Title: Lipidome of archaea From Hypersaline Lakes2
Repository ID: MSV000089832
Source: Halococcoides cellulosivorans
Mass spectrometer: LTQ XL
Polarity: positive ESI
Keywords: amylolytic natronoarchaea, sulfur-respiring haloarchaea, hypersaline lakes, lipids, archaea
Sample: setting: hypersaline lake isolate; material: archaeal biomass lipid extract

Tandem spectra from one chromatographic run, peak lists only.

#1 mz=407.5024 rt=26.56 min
large, 10-100%: 360.4183 / 361.3604
small, 0-10%: 362.3980

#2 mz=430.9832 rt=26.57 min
large, 10-100%: 226.9555 / 294.9536 / 296.3620 / 362.9119 / 422.2945
small, 0-10%: 243.2045 / 304.8284 / 350.3823 / 363.8933 / 366.3337 / 383.3127 / 384.2782 / 412.1729 / 413.2860 / 415.3128 / 423.0288

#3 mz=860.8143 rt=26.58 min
large, 10-100%: 841.6511 / 843.5579 / 844.6055
small, 0-10%: 177.1661 / 221.2484 / 265.2902 / 309.2565 / 341.2859 / 353.3285 / 385.3646 / 397.3029 / 441.3765 / 591.4256 / 755.6212 / 799.5679

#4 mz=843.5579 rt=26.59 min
large, 10-100%: 177.1452 / 265.2965 / 309.3562 / 341.2377 / 353.3215 / 385.3163 / 397.3242 / 441.3948 / 485.3587 / 535.5609 / 573.4578 / 579.6203 / 591.4279 / 592.5268 / 623.5555 / 667.6132 / 711.7191 / 737.4420 / 753.5867 / 755.6541 / 756.6623 / 797.6197 / 799.6240 / 800.6711
small, 0-10%: 219.1998 / 267.2158 / 311.2547 / 342.3299 / 354.3074 / 355.3798 / 386.3952 / 503.3894 / 529.3389 / 547.4645 / 624.7380 / 825.5937

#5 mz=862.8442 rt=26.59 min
large, 10-100%: 843.7151 / 844.6907 / 845.7021
small, 0-10%: 221.1012 / 265.2498 / 309.1490 / 341.3174 / 353.1854 / 385.2585 / 397.2593 / 591.5191 / 799.6913 / 846.6169

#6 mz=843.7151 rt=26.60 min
large, 10-100%: 177.2132 / 221.2102 / 265.2348 / 267.2570 / 297.2780 / 341.3192 / 353.3462 / 385.3409 / 386.3643 / 397.3690 / 441.4202 / 485.4161 / 529.5009 / 579.4741 / 591.4368 / 592.5120 / 667.6863 / 711.6210 / 737.3051 / 755.6098 / 756.5931 / 799.5768 / 800.6936 / 825.5246
small, 0-10%: 175.1381 / 219.1359 / 327.2080 / 398.4915 / 399.1879 / 415.4224 / 429.3342 / 491.5880 / 535.5874 / 561.3585 / 623.5051 / 668.6511

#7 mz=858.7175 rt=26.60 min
large, 10-100%: 841.6140 / 842.6035 / 843.7048
small, 0-10%: 221.2709 / 265.2117 / 309.3284 / 339.3539 / 341.3672 / 353.3021 / 383.2018 / 385.3495 / 397.3322 / 441.4372 / 485.3458 / 591.4741 / 753.4959 / 788.6739 / 797.7304

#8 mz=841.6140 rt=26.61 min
large, 10-100%: 220.7639 / 223.1624 / 265.2661 / 309.3652 / 311.2838 / 337.1860 / 339.2953 / 353.3312 / 381.2263 / 383.2563 / 384.4350 / 397.3529 / 427.2563 / 441.3568 / 443.6828 / 471.1732 / 485.2740 / 503.4218 / 515.3935 / 529.4664 / 533.3733 / 559.1913 / 573.3262 / 577.5267 / 591.4619 / 592.5456 / 603.6004 / 621.4980 / 647.4744 / 665.4319 / 709.5427 / 753.5527 / 797.6415 / 798.5283 / 823.3809
small, 0-10%: 308.2287

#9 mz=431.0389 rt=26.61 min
large, 10-100%: 227.0197 / 294.9691 / 296.1820 / 362.9179 / 422.3515
small, 0-10%: 243.2825 / 296.9080 / 304.8958 / 350.3853 / 363.9378 / 366.2512 / 383.3376 / 384.2674 / 412.1502 / 413.2398 / 415.3532 / 423.0143

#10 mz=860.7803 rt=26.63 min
large, 10-100%: 841.6459 / 842.8875 / 843.6636 / 844.5829
small, 0-10%: 177.0811 / 221.2021 / 265.1539 / 309.1782 / 341.3517 / 353.2347 / 385.4015 / 397.3826 / 441.3550 / 485.4144 / 591.4519 / 592.4826 / 755.4756 / 799.7143

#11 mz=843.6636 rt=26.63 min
large, 10-100%: 177.1836 / 221.0564 / 265.2089 / 309.3044 / 311.2294 / 339.3911 / 341.3880 / 342.3665 / 353.1924 / 383.3213 / 385.2088 / 386.3924 / 397.2222 / 441.3057 / 485.2756 / 503.4312 / 529.3459 / 579.5875 / 591.4547 / 592.5410 / 667.5771 / 711.7360 / 737.2273 / 753.5101 / 755.5613 / 797.5447 / 799.7762 / 800.7816
small, 0-10%: 219.1005 / 310.1761 / 354.2466 / 471.4588 / 547.3289 / 562.3461 / 605.3723 / 798.8118

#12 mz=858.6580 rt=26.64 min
large, 10-100%: 841.6174 / 842.6176 / 843.7510
small, 0-10%: 221.1384 / 265.2213 / 309.1593 / 339.3429 / 353.1943 / 383.2896 / 397.3024 / 441.2703 / 591.4207 / 753.5957 / 788.6645 / 797.6365

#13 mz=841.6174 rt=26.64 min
large, 10-100%: 177.2119 / 221.1130 / 223.2832 / 265.2710 / 309.2101 / 353.3324 / 354.3243 / 381.4169 / 383.4478 / 397.4236 / 441.2443 / 485.3443 / 503.5054 / 529.3375 / 533.5894 / 559.3528 / 577.5638 / 591.5624 / 592.4752 / 647.5116 / 735.5280 / 753.6055 / 754.7084 / 797.5773 / 798.7353
small, 0-10%: 179.2192 / 310.3046 / 327.3899 / 337.3427 / 355.2054 / 425.4797 / 427.1282 / 459.3368 / 603.3469 / 621.6506 / 710.5021

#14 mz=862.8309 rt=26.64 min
large, 10-100%: 843.6999 / 844.6965 / 845.6135
small, 0-10%: 265.2524 / 309.2756 / 341.2847 / 353.2898 / 385.2729 / 397.2250 / 441.2436 / 591.4768 / 799.6525 / 846.6064

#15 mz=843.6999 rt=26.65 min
large, 10-100%: 177.1766 / 221.1232 / 265.2784 / 266.2406 / 309.1707 / 341.3240 / 353.2371 / 385.2458 / 397.2741 / 441.3946 / 485.4609 / 503.3876 / 529.3005 / 535.7599 / 561.4108 / 573.2620 / 579.3798 / 591.4531 / 592.4269 / 623.6105 / 711.5299 / 712.6119 / 737.4731 / 755.6058 / 756.5971 / 799.5287 / 800.7001
small, 0-10%: 223.2791 / 311.3720 / 342.3993 / 415.3212 / 429.1633 / 547.5636 / 605.4478 / 667.5912 / 825.4300

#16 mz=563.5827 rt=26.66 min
large, 10-100%: 135.1086 / 137.1787 / 239.2107 / 251.2673 / 489.5363 / 561.7407
small, 0-10%: 122.0783 / 181.1005 / 223.1339 / 490.7553 / 507.4347

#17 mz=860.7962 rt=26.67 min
large, 10-100%: 841.6794 / 842.7337 / 843.6683 / 844.6209
small, 0-10%: 221.1651 / 265.2303 / 309.2631 / 341.2360 / 353.2971 / 383.4036 / 385.3757 / 397.3664 / 441.3528 / 485.3760 / 529.4058 / 591.4115 / 592.4254 / 755.5858 / 799.6878

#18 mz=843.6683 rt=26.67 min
large, 10-100%: 177.1728 / 221.0662 / 223.1544 / 265.1870 / 309.2213 / 341.3770 / 353.2175 / 383.3224 / 385.3553 / 397.3527 / 441.3726 / 485.3212 / 503.6788 / 573.3229 / 591.4435 / 592.4420 / 753.7137 / 754.6092 / 755.6574 / 756.6730 / 797.7062 / 798.8093 / 799.7132
small, 0-10%: 267.2207 / 311.2165 / 529.4389 / 577.4837 / 579.6903 / 603.6788 / 621.6254 / 647.5255 / 649.3312 / 667.6009 / 711.9892 / 800.7549 / 823.5151

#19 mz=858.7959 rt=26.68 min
large, 10-100%: 841.5960 / 842.6070 / 843.7663
small, 0-10%: 221.1525 / 265.2653 / 309.2635 / 339.3042 / 353.3052 / 383.2619 / 397.3941 / 485.4708 / 591.4608 / 753.5264

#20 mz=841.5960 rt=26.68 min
large, 10-100%: 177.1153 / 221.1227 / 265.1534 / 267.2894 / 309.1665 / 311.3228 / 338.8815 / 353.2593 / 354.3602 / 371.3548 / 381.4290 / 383.3707 / 384.2046 / 397.2908 / 441.3358 / 459.5495 / 485.2856 / 503.4416 / 529.1829 / 533.4345 / 559.6622 / 577.4762 / 591.4947 / 592.4988 / 621.6318 / 647.6262 / 665.6697 / 691.3713 / 709.7521 / 753.5685 / 754.5425 / 797.6649 / 798.6962 / 823.5527 / 824.4253
small, 0-10%: 275.2861

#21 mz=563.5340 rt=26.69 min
large, 10-100%: 123.1599 / 135.1561 / 165.1971 / 221.2720 / 233.2961 / 234.2701 / 489.5893 / 490.4644 / 561.6901
small, 0-10%: 133.1382 / 136.0117 / 152.9715 / 173.1637 / 179.1312 / 235.1355 / 271.1414 / 279.2710 / 323.3947 / 471.7883 / 507.2726 / 508.6072

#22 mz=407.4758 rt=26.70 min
large, 10-100%: 360.4198

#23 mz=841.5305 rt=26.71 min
large, 10-100%: 177.1752 / 219.1716 / 221.2635 / 265.2197 / 309.2413 / 339.4059 / 353.3055 / 383.3349 / 384.3237 / 397.3135 / 427.1606 / 441.3413 / 485.3751 / 503.4560 / 529.5130 / 533.6016 / 573.5386 / 577.5861 / 591.4285 / 592.5136 / 621.5987 / 665.6164 / 735.4230 / 753.4729 / 797.4293 / 798.6185 / 823.5718
small, 0-10%: 293.3549 / 355.2891 / 381.3416 / 547.4099 / 603.2554 / 691.3122 / 709.5544 / 710.7889 / 754.5297

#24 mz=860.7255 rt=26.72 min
large, 10-100%: 841.5944 / 842.5778 / 843.6242 / 844.6516
small, 0-10%: 177.1812 / 221.2309 / 265.2704 / 309.3139 / 339.2798 / 341.3570 / 353.3215 / 383.2258 / 385.3243 / 397.3117 / 441.2800 / 485.4359 / 529.3438 / 591.4284 / 592.4429 / 797.7385 / 799.7144

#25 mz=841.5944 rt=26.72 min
large, 10-100%: 221.1109 / 265.2878 / 293.2043 / 309.2103 / 327.3235 / 339.2952 / 353.2372 / 383.3337 / 397.3613 / 398.3647 / 441.1993 / 485.3627 / 515.4802 / 529.4459 / 533.4927 / 547.4944 / 577.5641 / 591.3519 / 592.3527 / 603.5037 / 647.4985 / 648.4590 / 709.5009 / 753.6541 / 797.6077 / 798.6782 / 823.6752
small, 0-10%: 175.2125 / 399.3094 / 416.2530 / 503.4195 / 513.4009 / 621.7193 / 665.8085 / 754.8005 / 779.7856

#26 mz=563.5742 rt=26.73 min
large, 10-100%: 121.1286 / 135.1533 / 137.1660 / 151.1417 / 165.1442 / 237.1722 / 239.3038 / 252.3150 / 489.6510 / 561.6634
small, 0-10%: 129.1508 / 132.9566 / 139.1721 / 173.1442 / 191.1174 / 209.1752 / 223.2670 / 235.2934 / 240.2342 / 261.2986 / 289.2683 / 293.2462 / 297.2962 / 308.7951 / 472.9510 / 487.7444

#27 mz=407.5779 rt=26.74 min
large, 10-100%: 360.3947 / 361.3996

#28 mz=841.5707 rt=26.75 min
large, 10-100%: 221.0722 / 265.2179 / 275.3043 / 309.2462 / 339.3157 / 353.3243 / 383.4058 / 397.2601 / 425.2932 / 441.4019 / 442.2528 / 485.3706 / 559.5919 / 573.4021 / 577.5883 / 591.5334 / 592.5067 / 603.4886 / 621.4636 / 647.5287 / 709.6191 / 736.1019 / 753.0897 / 753.7211 / 754.7110 / 797.6072 / 798.5709
small, 0-10%: 175.1984 / 195.2054 / 311.1523 / 354.2683 / 427.2598 / 471.3891 / 529.2642 / 533.5677 / 665.5538

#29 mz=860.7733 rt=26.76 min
large, 10-100%: 841.6711 / 842.6340 / 843.6453 / 844.6837
small, 0-10%: 177.1024 / 221.1689 / 265.1260 / 309.1856 / 339.2957 / 353.2883 / 383.2044 / 397.3472 / 441.4066 / 591.3442 / 592.4805 / 797.7943

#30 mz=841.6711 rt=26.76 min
large, 10-100%: 177.1480 / 221.1403 / 265.2100 / 309.2682 / 339.3062 / 340.3212 / 353.2180 / 383.3860 / 397.2164 / 427.2266 / 441.2521 / 485.3194 / 503.4607 / 533.5222 / 559.4478 / 591.4081 / 592.5210 / 709.6386 / 753.5654 / 754.6971 / 797.6736 / 798.7273
small, 0-10%: 283.2203 / 310.2090 / 311.2859 / 398.3597 / 459.4274 / 469.3907 / 471.2822 / 529.0849 / 530.2984 / 577.5269 / 603.3160 / 735.4983 / 823.5273 / 824.4667

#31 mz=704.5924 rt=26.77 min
large, 10-100%: 561.6448 / 563.5093 / 564.5632
small, 0-10%: 566.8985

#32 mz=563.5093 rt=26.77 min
large, 10-100%: 121.1394 / 123.1331 / 163.1997 / 233.2954 / 239.2765 / 240.1942 / 251.2770 / 307.3148 / 313.3873 / 489.6555 / 561.5643
small, 0-10%: 125.1679 / 145.1177 / 150.1761 / 153.1013 / 156.9980 / 165.1698 / 174.8938 / 181.2233 / 219.1513 / 221.2656 / 223.2632 / 234.2659 / 238.1548 / 249.2170 / 275.2863 / 308.3503 / 309.3221 / 314.3315 / 325.2178 / 471.7234 / 487.7752 / 506.4568 / 507.7864 / 545.7416

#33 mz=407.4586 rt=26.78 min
large, 10-100%: 360.3506 / 361.3445
small, 0-10%: 362.3797 / 391.4391

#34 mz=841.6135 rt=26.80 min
large, 10-100%: 221.2668 / 265.3070 / 309.2945 / 339.3994 / 353.3090 / 383.3092 / 397.3368 / 441.3873 / 485.4343 / 529.4371 / 533.4519 / 559.2885 / 573.4231 / 577.5428 / 591.4764 / 592.5502 / 621.5002 / 665.4903 / 691.5170 / 709.6063 / 735.2368 / 753.5232 / 754.7889 / 797.5003 / 798.6490 / 823.3466
small, 0-10%: 219.2138 / 223.0134 / 327.3243 / 337.3153 / 355.2708 / 427.2355 / 503.4799 / 515.2240 / 547.4847 / 622.6301

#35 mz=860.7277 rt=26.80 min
large, 10-100%: 841.6465 / 842.6951 / 843.6500
small, 0-10%: 177.1916 / 221.1773 / 265.2322 / 309.1981 / 353.2858 / 383.3621 / 397.3438 / 441.2496 / 591.4058 / 753.6072 / 797.6797 / 844.7215

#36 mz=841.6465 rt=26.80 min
large, 10-100%: 177.1840 / 221.0204 / 265.2314 / 277.2031 / 309.1858 / 311.3524 / 337.3328 / 339.3024 / 340.3962 / 353.2360 / 381.4050 / 382.7267 / 383.3443 / 384.3367 / 397.3432 / 427.4149 / 441.2240 / 485.3769 / 503.4527 / 529.3552 / 533.5952 / 559.3607 / 577.5911 / 591.4175 / 592.4315 / 621.5096 / 709.6152 / 735.5640 / 753.6333 / 754.6129 / 797.6880 / 798.6415
small, 0-10%: 471.3524 / 547.3384 / 560.3362 / 573.3642

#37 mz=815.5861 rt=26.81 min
large, 10-100%: 221.1834 / 265.2405 / 267.2251 / 269.0464 / 309.3244 / 313.3622 / 353.2554 / 357.1883 / 358.3079 / 397.2916 / 401.2679 / 441.3640 / 445.1792 / 485.3090 / 507.5659 / 529.3724 / 541.5348 / 547.5165 / 551.5970 / 573.4888 / 591.4559 / 592.4529 / 595.5738 / 621.2919 / 639.5066 / 683.5233 / 709.2079 / 727.4842 / 728.4177 / 771.4808 / 772.6602 / 797.5280
small, 0-10%: 175.1245 / 223.1601 / 311.2631 / 533.2065

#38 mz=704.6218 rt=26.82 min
large, 10-100%: 561.5637 / 562.6697 / 563.6862 / 564.6567
small, 0-10%: 566.9833 / 634.9439

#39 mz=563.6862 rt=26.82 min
large, 10-100%: 137.0146 / 233.2552 / 237.2797 / 239.2329 / 251.2993 / 561.5996
small, 0-10%: 121.1317 / 139.0961 / 151.1943 / 219.2337 / 293.2968 / 313.3007 / 487.4019 / 489.5991 / 507.1512

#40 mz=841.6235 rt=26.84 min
large, 10-100%: 177.2125 / 221.1960 / 265.2195 / 309.2727 / 339.2986 / 353.2655 / 383.4037 / 397.2634 / 441.3002 / 485.3132 / 529.4386 / 533.5086 / 577.6035 / 591.3734 / 592.5021 / 621.6602 / 647.4752 / 665.5456 / 709.6098 / 753.5139 / 797.5859
small, 0-10%: 267.2245 / 381.4688 / 382.7677 / 425.4727 / 442.4441 / 471.4192 / 515.6290 / 559.4534 / 603.5362 / 691.5856 / 735.4468 / 736.5007 / 754.5077 / 798.7648 / 823.6780
